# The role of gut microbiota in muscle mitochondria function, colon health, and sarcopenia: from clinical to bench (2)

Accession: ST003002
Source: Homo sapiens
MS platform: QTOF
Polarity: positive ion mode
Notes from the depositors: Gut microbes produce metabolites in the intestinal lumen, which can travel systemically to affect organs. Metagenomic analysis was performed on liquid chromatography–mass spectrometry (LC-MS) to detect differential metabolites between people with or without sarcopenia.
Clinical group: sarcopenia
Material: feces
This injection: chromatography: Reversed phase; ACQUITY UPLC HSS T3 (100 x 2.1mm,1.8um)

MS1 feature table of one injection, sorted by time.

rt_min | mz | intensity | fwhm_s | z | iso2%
5.91 | 341.193 | 3.6e2 | 25 | - | -
5.91 | 240.987 | 3.0e2 | 6 | - | -
5.92 | 318.227 | 6.5e2 | 27 | - | -
5.92 | 427.245 | 6.1e2 | 2 | - | -
5.93 | 607.312 | 9.2e2 | 5 | 1 | -
5.93 | 405.263 | 5.0e2 | 2 | - | -
5.93 | 272.128 | 3.8e2 | 2 | - | -
5.94 | 213.148 | 6.5e2 | 8 | - | -
5.94 | 281.174 | 6.1e2 | 75 | - | -
5.95 | 311.221 | 3.1e2 | 15 | - | -
5.96 | 265.179 | 1.2e3 | 48 | - | -
5.96 | 305.172 | 8.5e2 | 27 | - | -
5.96 | 82.998 | 3.1e2 | 5 | - | -
5.97 | 187.064 | 3.6e2 | 5 | - | -
5.97 | 207.159 | 2.8e2 | 5 | - | -
5.98 | 249.184 | 6.4e2 | 3 | - | -
5.98 | 265.141 | 3.5e2 | 17 | - | -
5.99 | 321.167 | 4.1e2 | 25 | - | -
5.99 | 285.206 | 3.8e2 | 4 | - | -
5.99 | 336.236 | 3.5e2 | 12 | - | -
6.00 | 331.165 | 1.1e3 | 3 | - | -
6.00 | 229.141 | 3.3e2 | 22 | - | -
6.00 | 235.131 | 3.3e2 | 20 | - | -
6.01 | 94.041 | 5.0e2 | 344 | - | -
6.02 | 273.125 | 4.6e2 | 3 | - | -
6.03 | 349.198 | 5.5e2 | 31 | - | -
6.03 | 107.967 | 4.5e2 | 28 | - | -
6.03 | 293.172 | 4.1e2 | 14 | - | -
6.04 | 367.209 | 5.3e2 | 30 | - | -
6.04 | 309.167 | 2.9e2 | 6 | - | -
6.05 | 397.227 | 1.1e3 | 3 | 1 | -
6.05 | 107.070 | 4.7e2 | 29 | - | -
6.05 | 269.106 | 4.4e2 | 2 | - | -
6.05 | 275.123 | 3.7e2 | 2 | - | -
6.05 | 112.076 | 8.5e2 | 3 | - | -
6.05 | 294.109 | 7.6e2 | 2 | - | -
6.05 | 296.126 | 4.2e2 | 2 | - | -
6.06 | 272.128 | 1.1e3 | 3 | - | -
6.06 | 363.190 | 6.7e2 | 3 | - | -
6.07 | 381.310 | 7.4e2 | 7 | - | -
6.07 | 127.075 | 2.8e2 | 2 | - | -
6.09 | 329.150 | 3.4e2 | 2 | - | -
6.09 | 186.118 | 3.2e2 | 12 | - | -
6.10 | 430.316 | 6.0e2 | 8 | - | -
6.10 | 529.889 | 3.4e2 | 30 | - | -
6.10 | 333.203 | 5.7e2 | 8 | - | -
6.10 | 240.987 | 3.5e2 | 5 | - | -
6.12 | 338.967 | 7.4e2 | 25 | - | -
6.12 | 323.137 | 4.9e2 | 6 | - | -
6.13 | 311.220 | 9.3e2 | 4 | - | -
6.13 | 271.227 | 7.9e2 | 3 | - | -
6.13 | 385.342 | 3.6e2 | 4 | - | -
6.14 | 253.216 | 8.2e2 | 4 | - | -
6.14 | 363.189 | 6.4e2 | 3 | - | -
6.14 | 82.998 | 3.2e2 | 3 | - | -
6.15 | 303.119 | 7.5e2 | 3 | - | -
6.17 | 298.144 | 1.3e3 | 3 | 1 | -
6.17 | 714.302 | 3.4e2 | 2 | - | -
6.17 | 296.229 | 2.8e2 | 2 | - | -
6.18 | 373.274 | 6.8e2 | 3 | - | -
6.20 | 303.168 | 4.7e2 | 3 | - | -
6.20 | 589.300 | 4.2e2 | 3 | - | -
6.20 | 590.307 | 5.9e2 | 3 | - | -
6.22 | 222.169 | 1.2e3 | 5 | - | -
6.23 | 89.060 | 8.9e2 | 6 | - | -
6.23 | 285.123 | 6.7e2 | 3 | - | -
6.23 | 145.123 | 6.0e2 | 5 | - | -
6.23 | 385.114 | 4.7e2 | 4 | - | -
6.23 | 287.134 | 4.4e2 | 4 | - | -
6.23 | 454.316 | 4.4e2 | 3 | - | -
6.23 | 535.269 | 3.9e2 | 21 | - | -
6.24 | 306.086 | 4.0e2 | 4 | - | -
6.25 | 250.178 | 2.9e2 | 5 | - | -
6.26 | 331.115 | 9.9e2 | 2 | - | -
6.26 | 309.133 | 4.8e2 | 2 | - | -
6.31 | 371.258 | 1.2e3 | 4 | - | -
6.31 | 851.502 | 7.6e2 | 3 | 1 | -
6.34 | 920.508 | 9.8e2 | 4 | 1 | -
6.34 | 445.233 | 6.6e2 | 5 | - | -
6.38 | 281.173 | 2.9e2 | 3 | - | -
6.39 | 298.143 | 5.6e2 | 3 | - | -
6.39 | 342.227 | 2.6e2 | 5 | - | -
6.39 | 287.222 | 1.1e3 | 3 | - | -
6.39 | 331.165 | 4.4e2 | 2 | - | -
6.39 | 422.290 | 3.7e2 | 3 | - | -
6.39 | 251.200 | 3.6e2 | 2 | - | -
6.41 | 269.211 | 7.7e2 | 4 | - | -
6.43 | 406.352 | 1.0e3 | 4 | - | -
6.43 | 107.967 | 3.8e2 | 7 | - | -
6.44 | 285.124 | 4.3e2 | 7 | - | -
6.44 | 611.282 | 6.0e2 | 4 | - | -
6.44 | 605.295 | 3.7e2 | 11 | - | -
6.44 | 181.123 | 3.6e2 | 2 | - | -
6.45 | 587.284 | 4.7e2 | 8 | 1 | -
6.46 | 290.269 | 4.5e2 | 6 | - | -
6.47 | 349.198 | 6.2e2 | 31 | - | -
6.47 | 227.164 | 3.0e2 | 6 | - | -
6.49 | 442.209 | 5.7e2 | 3 | - | -
6.49 | 294.136 | 8.1e2 | 4 | - | -
6.49 | 303.170 | 5.6e2 | 4 | - | -
6.50 | 416.197 | 1.2e3 | 4 | 1 | -
6.50 | 295.144 | 8.7e2 | 4 | - | -
6.52 | 386.290 | 1.1e3 | 5 | - | -
6.53 | 342.227 | 2.6e2 | 3 | - | -
6.54 | 88.048 | 2.9e2 | 6 | - | -
6.54 | 263.162 | 6.1e2 | 29 | - | -
6.54 | 241.179 | 5.1e2 | 67 | - | -
6.54 | 272.259 | 3.0e2 | 2 | - | -
6.55 | 279.157 | 2.9e2 | 4 | - | -
6.56 | 456.331 | 9.4e2 | 3 | - | -
6.56 | 365.193 | 5.1e2 | 33 | - | -
6.56 | 319.190 | 2.9e2 | 4 | - | -
6.56 | 291.194 | 2.5e2 | 2 | - | -
6.57 | 223.169 | 6.1e2 | 66 | - | -
6.57 | 281.173 | 3.8e2 | 10 | - | -
6.59 | 343.295 | 6.5e2 | 3 | - | -
6.60 | 296.228 | 3.0e2 | 3 | - | -
6.61 | 353.230 | 6.4e2 | 19 | - | -
6.61 | 288.159 | 4.3e2 | 2 | - | -
6.62 | 446.206 | 1.0e3 | 4 | 1 | -
6.62 | 313.237 | 3.1e2 | 8 | - | -
6.63 | 175.148 | 8.5e2 | 4 | - | -
6.63 | 211.169 | 8.1e2 | 10 | - | -
6.63 | 266.151 | 4.1e2 | 3 | - | -
6.63 | 325.154 | 3.7e2 | 2 | - | -
6.64 | 193.159 | 8.1e2 | 9 | - | -
6.64 | 109.101 | 5.5e2 | 15 | - | -
6.65 | 95.086 | 9.5e2 | 11 | - | -
6.65 | 81.070 | 5.4e2 | 18 | - | -
6.65 | 279.093 | 4.3e2 | 4 | - | -
6.65 | 267.195 | 4.0e2 | 29 | - | -
6.66 | 295.227 | 1.2e3 | 65 | - | -
6.68 | 313.237 | 3.3e2 | 4 | - | -
6.69 | 158.154 | 8.7e2 | 3 | - | -
6.69 | 272.128 | 6.6e2 | 2 | - | -
6.69 | 369.224 | 3.8e2 | 22 | - | -
6.70 | 328.248 | 9.2e2 | 26 | - | -
6.70 | 279.157 | 4.0e2 | 3 | - | -
6.70 | 367.208 | 3.9e2 | 29 | - | -
6.70 | 107.070 | 3.3e2 | 21 | - | -
6.70 | 360.237 | 3.2e2 | 27 | - | -
6.71 | 300.159 | 4.7e2 | 2 | - | -
6.72 | 262.981 | 6.5e2 | 33 | - | -
6.72 | 283.190 | 3.8e2 | 27 | - | -
6.73 | 333.203 | 1.0e3 | 30 | - | -
6.73 | 107.967 | 4.3e2 | 21 | - | -
6.73 | 321.168 | 3.3e2 | 2 | - | -
6.73 | 243.099 | 2.4e2 | 4 | - | -
6.74 | 397.256 | 1.1e3 | 3 | - | -
6.74 | 256.263 | 4.7e2 | 4 | - | -
6.74 | 335.219 | 8.5e2 | 30 | - | -
6.74 | 281.173 | 3.3e2 | 2 | - | -
6.77 | 186.119 | 2.9e2 | 7 | - | -
6.78 | 356.279 | 9.6e2 | 5 | - | -
6.78 | 364.269 | 3.7e2 | 5 | - | -
6.78 | 240.988 | 3.3e2 | 30 | - | -
6.78 | 82.998 | 3.1e2 | 4 | - | -
6.78 | 351.214 | 9.3e2 | 30 | - | -
6.79 | 407.301 | 3.6e2 | 2 | - | -
6.80 | 344.279 | 5.4e2 | 3 | - | -
6.80 | 80.948 | 3.0e2 | 4 | - | -
6.81 | 535.269 | 9.1e2 | 20 | - | -
6.81 | 529.889 | 4.5e2 | 31 | - | -
6.81 | 269.211 | 3.1e2 | 4 | - | -
6.84 | 382.294 | 3.4e2 | 2 | - | -
6.84 | 375.192 | 3.3e2 | 2 | - | -
6.85 | 97.065 | 4.4e2 | 2 | - | -
6.85 | 291.194 | 3.8e2 | 14 | - | -
6.86 | 291.229 | 1.1e3 | 2 | - | -
6.88 | 429.261 | 4.8e2 | 4 | - | -
6.88 | 371.257 | 8.2e2 | 3 | - | -
6.88 | 699.282 | 3.8e2 | 3 | - | -
6.89 | 431.276 | 8.8e2 | 4 | - | -
6.89 | 447.248 | 8.5e2 | 4 | - | -
6.89 | 445.234 | 7.8e2 | 3 | - | -
6.89 | 940.510 | 3.9e2 | 2 | - | -
6.89 | 832.591 | 3.0e2 | 2 | - | -
6.90 | 391.283 | 5.9e2 | 3 | - | -
6.90 | 357.276 | 3.5e2 | 2 | - | -
6.91 | 724.569 | 4.3e2 | 2 | - | -
6.92 | 319.190 | 1.3e3 | 3 | - | -
6.93 | 655.274 | 7.3e2 | 3 | - | -
6.93 | 267.195 | 3.5e2 | 8 | - | -
6.94 | 328.248 | 1.0e3 | 10 | - | -
6.94 | 262.981 | 6.2e2 | 8 | - | -
6.94 | 405.347 | 4.3e2 | 2 | - | -
6.94 | 359.182 | 3.1e2 | 3 | - | -
6.95 | 365.193 | 4.1e2 | 7 | - | -
6.96 | 228.196 | 6.4e2 | 11 | - | -
6.97 | 89.060 | 4.2e2 | 6 | - | -
6.98 | 351.214 | 1.0e3 | 36 | - | -
6.98 | 364.269 | 4.6e2 | 28 | - | -
6.98 | 255.195 | 4.0e2 | 13 | - | -
6.98 | 250.178 | 3.6e2 | 4 | - | -
6.99 | 287.139 | 9.5e2 | 4 | - | -
6.99 | 535.269 | 8.9e2 | 12 | 1 | -
6.99 | 287.091 | 7.5e2 | 3 | - | -
6.99 | 253.216 | 6.9e2 | 29 | - | -
6.99 | 338.967 | 6.3e2 | 9 | - | -
6.99 | 369.224 | 5.0e2 | 9 | - | -
